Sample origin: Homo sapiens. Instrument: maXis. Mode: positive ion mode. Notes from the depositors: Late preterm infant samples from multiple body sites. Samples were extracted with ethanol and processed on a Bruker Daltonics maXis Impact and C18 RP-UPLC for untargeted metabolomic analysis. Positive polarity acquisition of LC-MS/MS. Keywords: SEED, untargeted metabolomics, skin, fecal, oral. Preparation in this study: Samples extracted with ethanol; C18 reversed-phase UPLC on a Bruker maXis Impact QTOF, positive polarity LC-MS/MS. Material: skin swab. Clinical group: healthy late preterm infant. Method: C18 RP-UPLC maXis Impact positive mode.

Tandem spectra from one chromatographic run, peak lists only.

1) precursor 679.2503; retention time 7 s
strong (>30%): 365.136 337.105
medium (5-30%): 366.139 338.108
weak (<5%): 367.137 337.036

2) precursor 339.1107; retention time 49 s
strong (>30%): 337.107
medium (5-30%): 163.077 105.034

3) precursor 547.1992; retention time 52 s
strong (>30%): 337.106
medium (5-30%): 338.109 233.079
weak (<5%): 365.134 339.114 234.083

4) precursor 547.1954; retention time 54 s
strong (>30%): 337.105
medium (5-30%): 338.109 233.078
weak (<5%): 407.062 365.139 339.112 338.067 234.083 149.058

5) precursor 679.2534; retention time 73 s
strong (>30%): 365.137 337.106
medium (5-30%): 366.140 338.110
weak (<5%): 367.144

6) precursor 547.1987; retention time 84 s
strong (>30%): 337.106
medium (5-30%): 338.111 233.080
weak (<5%): 407.061 365.138 339.113 338.070 234.081

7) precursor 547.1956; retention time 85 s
strong (>30%): 337.106
medium (5-30%): 338.109 233.079
weak (<5%): 407.061 365.133 339.114 286.059 234.085

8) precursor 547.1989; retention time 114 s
strong (>30%): 337.107
medium (5-30%): 338.110 233.080
weak (<5%): 513.143 365.133 339.117 337.030 234.077 217.043

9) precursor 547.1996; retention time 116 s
strong (>30%): 337.107
medium (5-30%): 338.109 233.078
weak (<5%): 339.114 234.088 217.038

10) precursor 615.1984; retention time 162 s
strong (>30%): 337.109
medium (5-30%): 338.113 301.076
weak (<5%): 339.144 339.111 279.097 149.060

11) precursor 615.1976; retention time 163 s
strong (>30%): 337.110
medium (5-30%): 338.112 301.076
weak (<5%): 409.176 407.068 339.116 303.070 283.116

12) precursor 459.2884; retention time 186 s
strong (>30%): 133.087 89.061
medium (5-30%): 247.094 233.078 177.113 90.065
weak (<5%): 107.071

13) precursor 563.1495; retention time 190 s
strong (>30%): 563.146 337.111
medium (5-30%): 365.141 365.092 338.112 251.130 249.113 249.080 182.057
weak (<5%): 277.093 267.164 247.101 181.050 149.063

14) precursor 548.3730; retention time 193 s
strong (>30%): 337.110
medium (5-30%): 548.373 503.319 338.115 268.085 233.082 133.088 89.061
weak (<5%): 401.165 339.116 323.151 307.157 177.116 124.042

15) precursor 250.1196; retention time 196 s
strong (>30%): 204.080 203.074 187.079 173.063 170.076 159.083 157.067 145.066 144.059 141.071 131.088 129.071 128.064 115.056

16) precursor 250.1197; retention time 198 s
strong (>30%): 204.081 203.074 187.077 171.083 170.076 159.084 157.067 145.067 144.060 142.081 141.073 129.072 128.063 115.056

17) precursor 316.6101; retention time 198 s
strong (>30%): 149.061 105.036
medium (5-30%): 150.066
weak (<5%): 249.115 247.052 187.079 167.074 159.085 149.021 128.990 116.987 106.040 98.978 95.052

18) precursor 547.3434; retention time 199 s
strong (>30%): 337.111
medium (5-30%): 545.213 338.114 319.112 301.098 267.162 249.118 233.082 177.115 133.087 89.062
weak (<5%): 545.276 307.161 245.074

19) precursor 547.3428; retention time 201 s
strong (>30%): 337.111
medium (5-30%): 338.115 319.116 307.156 267.162 233.082 133.089
weak (<5%): 545.270 545.206 339.116 301.100 249.121 177.117 89.061

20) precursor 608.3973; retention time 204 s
strong (>30%): 267.161 133.088
medium (5-30%): 608.396 591.365 365.142 268.165 221.143 177.115 89.062
weak (<5%): 592.365 366.145 337.111 175.098 134.092

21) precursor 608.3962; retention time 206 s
strong (>30%): 267.162 133.088
medium (5-30%): 591.359 366.146 365.142 337.115 293.139 291.126 268.162 177.115 89.061
weak (<5%): 319.111 301.102 295.156

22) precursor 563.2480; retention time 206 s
strong (>30%): 319.112 301.102
medium (5-30%): 563.251 337.111 320.114 263.084 247.098 245.073
weak (<5%): 321.119 317.082 302.106 267.161 264.089 227.065

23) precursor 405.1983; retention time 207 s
strong (>30%): 167.073
medium (5-30%): 319.116 193.091 168.078 163.077 161.061 149.062 105.037
weak (<5%): 219.106 195.106 181.086 179.072 152.047 123.044

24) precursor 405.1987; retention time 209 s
strong (>30%): 167.073
medium (5-30%): 193.089 168.077 163.075 161.064 147.041 131.053
weak (<5%): 233.121 233.077 192.080 151.044 149.061 137.061 105.037

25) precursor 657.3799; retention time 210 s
strong (>30%): 657.380
medium (5-30%): 469.221
weak (<5%): 487.103 473.225 472.235 471.234 470.222 453.221 393.192 341.159 338.113 337.112 263.085 181.055

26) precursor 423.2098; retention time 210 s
strong (>30%): 167.073
medium (5-30%): 423.209 383.171 233.080 205.089 193.089 173.061 168.078 163.079 161.063
weak (<5%): 251.091 233.123 218.094 145.066

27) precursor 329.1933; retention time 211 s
strong (>30%): 149.062 140.071
medium (5-30%): 315.092 245.075 159.069 150.064 141.075 105.036
weak (<5%): 327.217 263.086 227.066 209.123 147.119

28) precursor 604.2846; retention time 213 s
strong (>30%): 415.173 263.085
medium (5-30%): 433.184 416.176 264.088 245.074 227.063
weak (<5%): 434.185 417.179 281.096 265.087 246.078 205.089 181.053

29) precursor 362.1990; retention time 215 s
strong (>30%): 362.202 163.078 105.035
medium (5-30%): 360.191 359.695 263.084 245.076 207.056 181.051 137.062

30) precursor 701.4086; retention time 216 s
strong (>30%): 701.409
medium (5-30%): 517.184 355.132
weak (<5%): 518.184 513.246 511.234 463.198 416.160 415.172 365.144 341.134 267.056 249.043 181.053

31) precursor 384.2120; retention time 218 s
strong (>30%): 384.213
medium (5-30%): 382.211 381.706 381.202 360.190 251.087 245.066 196.088 181.048 133.089 107.051 89.063

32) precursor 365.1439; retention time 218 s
strong (>30%): 365.144
medium (5-30%): 363.186 301.103 243.103 223.066 207.034 158.995 107.049 89.064

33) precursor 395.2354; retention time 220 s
strong (>30%): 177.117 133.089 89.062
medium (5-30%): 393.197 375.212 233.075 215.019 149.059 146.096 144.080 124.082 102.073 87.047 80.057

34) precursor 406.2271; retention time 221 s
strong (>30%): 406.228
medium (5-30%): 404.220 403.721 403.219 251.085 233.076 207.061 177.116 133.089 89.060
weak (<5%): 381.199 277.099 149.061 105.034

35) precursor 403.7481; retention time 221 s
strong (>30%): 389.096 371.089 296.105 285.070 277.103 267.059 233.083 215.026 207.059 197.014 149.062 133.085 105.036 89.062

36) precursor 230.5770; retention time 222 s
strong (>30%): 215.027 197.016 179.005 149.063 105.037
medium (5-30%): 216.031 198.020 163.031 160.995 150.067 106.040 95.052 77.042
weak (<5%): 117.004

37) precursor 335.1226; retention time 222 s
strong (>30%): 285.071 267.060 230.075 215.027 197.017 105.036
medium (5-30%): 225.069 207.058 181.043 179.006 163.031 160.995 149.063 145.020

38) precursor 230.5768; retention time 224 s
strong (>30%): 215.027 197.017 179.006 149.063 105.037
medium (5-30%): 216.032 198.020 163.032 160.996 150.065 106.041 95.052 77.041
weak (<5%): 180.010

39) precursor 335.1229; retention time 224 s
strong (>30%): 285.071 230.075 215.027 197.016 105.036
medium (5-30%): 267.060 225.070 207.059 181.042 179.005 163.032 160.995 149.063 145.021

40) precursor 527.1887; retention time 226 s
strong (>30%): 181.053
medium (5-30%): 325.100 185.086 182.057 153.058
weak (<5%): 343.111 321.172 319.157 247.092 233.084 199.066 186.087 155.073 154.065

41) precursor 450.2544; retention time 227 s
strong (>30%): 450.254 447.246
medium (5-30%): 447.748 133.090
weak (<5%): 448.250 425.731 277.102 233.084 207.057 177.116 149.065 144.079 105.035 89.061

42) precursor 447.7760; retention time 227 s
strong (>30%): 235.089 234.088 233.083 149.063 133.088
medium (5-30%): 425.233 251.086 236.092 230.075 207.057 196.089 177.117 144.081 89.063

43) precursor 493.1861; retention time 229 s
strong (>30%): 301.103 285.070
medium (5-30%): 319.114 303.037 302.105 285.029 283.093 281.141 267.060 245.073 233.083 215.027 197.017 151.042

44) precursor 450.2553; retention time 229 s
strong (>30%): 450.253 133.088
medium (5-30%): 448.244 447.748 447.245 285.070 275.088 247.090 233.084 177.117 124.083 102.070 89.062
weak (<5%): 215.028

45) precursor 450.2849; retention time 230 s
strong (>30%): 447.745 447.244 275.088 257.075 177.116 133.089 102.071 89.062
medium (5-30%): 247.091 239.065 233.083 215.026 80.057 73.030

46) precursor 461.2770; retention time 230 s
strong (>30%): 233.082 177.116 133.088 89.062
medium (5-30%): 289.104 285.069 251.168 249.151 221.139 215.028 144.079 134.090 124.085 102.071

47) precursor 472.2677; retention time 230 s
strong (>30%): 472.268
medium (5-30%): 470.265 469.761 469.260 233.084
weak (<5%): 470.761 447.247 265.148 261.114 251.084 177.116 144.080 133.088 89.063

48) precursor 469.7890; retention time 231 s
strong (>30%): 467.271 467.225 447.247 277.101 261.115 251.083 233.081 177.117 144.080 133.088 89.062
medium (5-30%): 218.107 215.030 149.064

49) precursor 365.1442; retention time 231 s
strong (>30%): 365.143 251.132 215.025
medium (5-30%): 363.223 363.186 349.204 309.173 285.073 267.060 247.091 233.121 197.017 179.006 105.036

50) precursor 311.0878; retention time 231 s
strong (>30%): 156.080 156.015 108.047
medium (5-30%): 311.088 245.108 218.028 173.062 157.083 155.072 154.064 149.063 92.052
weak (<5%): 230.084 105.036

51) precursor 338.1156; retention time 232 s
strong (>30%): 338.118 336.192 285.077 215.028 197.016 105.037
medium (5-30%): 335.187 319.195 221.087 207.059 179.005 149.063 121.067 105.073

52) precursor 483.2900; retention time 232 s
strong (>30%): 177.114 133.088 89.062
medium (5-30%): 481.263 365.136 285.068 221.143 215.026 178.119 166.091 144.080 124.083 102.068 87.048

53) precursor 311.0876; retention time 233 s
strong (>30%): 156.080 156.014 108.047
medium (5-30%): 311.087 245.108 218.028 173.062 157.082 155.071 154.065 149.062 105.036 92.051
weak (<5%): 127.053

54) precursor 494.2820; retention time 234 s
strong (>30%): 494.282
medium (5-30%): 491.773 491.273 285.069 133.089 89.063
weak (<5%): 492.274 303.039 267.061 233.083 215.024 177.115 144.079 124.082

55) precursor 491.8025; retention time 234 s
strong (>30%): 285.069 177.115 144.080 133.088 89.063
medium (5-30%): 334.101 303.148 303.041 301.100 277.102 267.058 251.088 215.024 102.069

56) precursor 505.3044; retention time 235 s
strong (>30%): 177.116 133.088 89.061
medium (5-30%): 313.070 285.068 267.062 221.145 215.028 197.015 149.061 144.080 134.091 102.070 80.056

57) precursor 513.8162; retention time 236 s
strong (>30%): 177.114 144.078 133.088 89.062
medium (5-30%): 305.146 303.123 251.088 233.081 221.143 196.090 193.164 188.107 166.093 80.058

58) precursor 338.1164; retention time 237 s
strong (>30%): 338.114 336.194 215.028 197.014
medium (5-30%): 335.188 285.074 267.064 216.026 179.011 105.036

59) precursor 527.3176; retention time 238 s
strong (>30%): 177.116 133.088 89.062
medium (5-30%): 525.292 525.245 221.141 178.121 166.093 155.104 144.080 134.092 124.082 102.071 87.046

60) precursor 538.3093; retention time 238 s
strong (>30%): 538.309
medium (5-30%): 535.803 535.300
weak (<5%): 536.803 536.306 513.288 337.110 277.102 188.111 177.117 166.092 144.080 133.088 89.063

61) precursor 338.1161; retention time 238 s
strong (>30%): 338.115 215.027
medium (5-30%): 336.186 293.074 285.072 277.101 267.059 259.090 197.006 179.004 105.039

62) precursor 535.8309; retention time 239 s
strong (>30%): 337.112 177.115 133.089 89.063
medium (5-30%): 533.315 325.134 323.155 321.135 277.106 233.078 221.144 166.093 144.079 102.069

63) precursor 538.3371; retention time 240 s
strong (>30%): 535.301 337.113 177.115 133.088 89.062
medium (5-30%): 536.305 535.803 325.133 261.105 166.095 144.078 124.082 102.070 73.029

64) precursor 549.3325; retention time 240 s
strong (>30%): 337.113
medium (5-30%): 338.115 233.084 177.117 133.088 89.062
weak (<5%): 365.146 339.119 234.088 221.144 166.093 144.079 124.083 102.070

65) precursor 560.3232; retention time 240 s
strong (>30%): 560.323
medium (5-30%): 557.316 337.114 133.089
weak (<5%): 558.316 557.815 277.102 249.155 221.145 188.107 177.116 166.094 144.079 89.062

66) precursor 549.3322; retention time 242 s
strong (>30%): 337.112
medium (5-30%): 338.116 233.084
weak (<5%): 365.144 339.119 234.087 177.116 144.081 133.089 89.063

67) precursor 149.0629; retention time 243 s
strong (>30%): 105.039 95.052
medium (5-30%): 149.063 106.042 77.042
weak (<5%): 96.056

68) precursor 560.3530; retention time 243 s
strong (>30%): 337.113 177.117 133.088 102.070 89.064
medium (5-30%): 557.315 347.191 338.116 249.155 166.095 155.102 146.097 144.080 124.083

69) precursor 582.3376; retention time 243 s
strong (>30%): 582.337
medium (5-30%): 579.329 337.113 267.164 177.116 133.088
weak (<5%): 580.331 579.831 277.102 188.109 144.080 124.081 102.071 89.063

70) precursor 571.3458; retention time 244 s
strong (>30%): 365.145 133.090
medium (5-30%): 569.333 366.154 337.112 285.070 261.117 233.085 221.143 177.117 166.094 144.078 124.082 89.062

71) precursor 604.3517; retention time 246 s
strong (>30%): 604.351
medium (5-30%): 601.341 365.144 166.093 144.081 133.089 89.064
weak (<5%): 602.340 601.848 409.066 337.114 261.116 221.144 177.115

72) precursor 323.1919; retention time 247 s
strong (>30%): 323.191
medium (5-30%): 321.180 321.140 307.202 291.168 249.154 230.081 215.021 137.098

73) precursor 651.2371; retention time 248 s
strong (>30%): 337.113
medium (5-30%): 649.379 648.880 648.379 338.116
weak (<5%): 339.119 335.195

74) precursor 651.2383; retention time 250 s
strong (>30%): 337.113
medium (5-30%): 648.883 648.378 338.117
weak (<5%): 649.383 339.119 335.190 133.089 89.063

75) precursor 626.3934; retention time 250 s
strong (>30%): 623.048
medium (5-30%): 624.051 541.024 151.043
weak (<5%): 622.047 559.039 540.023 479.002 478.006 365.157 338.111 337.116 313.102 133.088

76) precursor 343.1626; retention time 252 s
strong (>30%): 163.079 105.036
medium (5-30%): 247.094 181.055 164.083 149.100 149.064 106.038
weak (<5%): 229.081 127.079

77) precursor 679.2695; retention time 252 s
strong (>30%): 365.146 337.112
medium (5-30%): 366.148 338.118
weak (<5%): 677.375 369.230 367.220 367.150 366.206 364.192 363.187 337.208 335.196 133.089

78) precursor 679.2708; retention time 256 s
strong (>30%): 365.146 337.114
medium (5-30%): 366.146 338.116 335.193
weak (<5%): 463.174 367.215 367.151 365.199 363.220 363.177 339.123 336.191

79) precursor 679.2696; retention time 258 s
strong (>30%): 365.144 337.112
medium (5-30%): 366.149 338.115 335.194
weak (<5%): 367.210 367.152 365.202 363.226 363.192 362.173 351.228 339.116 243.105

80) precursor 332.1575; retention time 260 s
strong (>30%): 149.063
medium (5-30%): 209.122 150.068 105.037
weak (<5%): 267.063 215.029 210.125 197.015 191.107 155.106 127.116 125.062 107.089 106.038

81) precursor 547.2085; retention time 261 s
strong (>30%): 337.113
medium (5-30%): 338.117 335.193 233.083
weak (<5%): 339.117 337.042 336.195 234.085

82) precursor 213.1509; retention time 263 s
strong (>30%): 149.063 105.036
medium (5-30%): 106.039 95.051 77.042
weak (<5%): 150.066 119.088

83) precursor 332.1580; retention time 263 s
strong (>30%): 149.063
medium (5-30%): 150.068 105.036
weak (<5%): 291.117 277.181 209.122 197.021 163.113 127.116 121.103

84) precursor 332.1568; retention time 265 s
strong (>30%): 149.063
medium (5-30%): 150.066 105.036
weak (<5%): 215.027 209.121 197.015 127.116 125.060 106.040

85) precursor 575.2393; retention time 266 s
strong (>30%): 337.113
medium (5-30%): 365.144 338.116 261.116
weak (<5%): 366.146 339.122 335.192 262.119

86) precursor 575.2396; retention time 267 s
strong (>30%): 337.112 261.116
medium (5-30%): 365.145 338.116
weak (<5%): 367.183 366.147 339.121 337.048 335.193 262.119 233.080

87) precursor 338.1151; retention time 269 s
strong (>30%): 338.115 287.125 222.120 215.029 167.074 105.038
medium (5-30%): 251.105 231.103

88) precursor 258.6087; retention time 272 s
strong (>30%): 215.028 197.016 179.005 163.079 105.036
medium (5-30%): 233.038 216.032 198.020 164.082 160.995 106.040
weak (<5%): 229.046 211.033 191.064

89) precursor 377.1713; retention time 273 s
strong (>30%): 258.107 215.027
medium (5-30%): 313.103 295.092 259.110 209.074 197.016 179.005 160.996 105.037
weak (<5%): 314.106 277.080 191.062 163.079

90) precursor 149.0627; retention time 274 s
strong (>30%): 105.037 95.052
medium (5-30%): 149.063 106.040 77.041
weak (<5%): 105.004 96.055

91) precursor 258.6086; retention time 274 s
strong (>30%): 215.027 197.016 163.079 105.036
medium (5-30%): 229.040 216.031 179.006 164.085 160.994 106.039 95.052
weak (<5%): 233.037 211.033 151.028
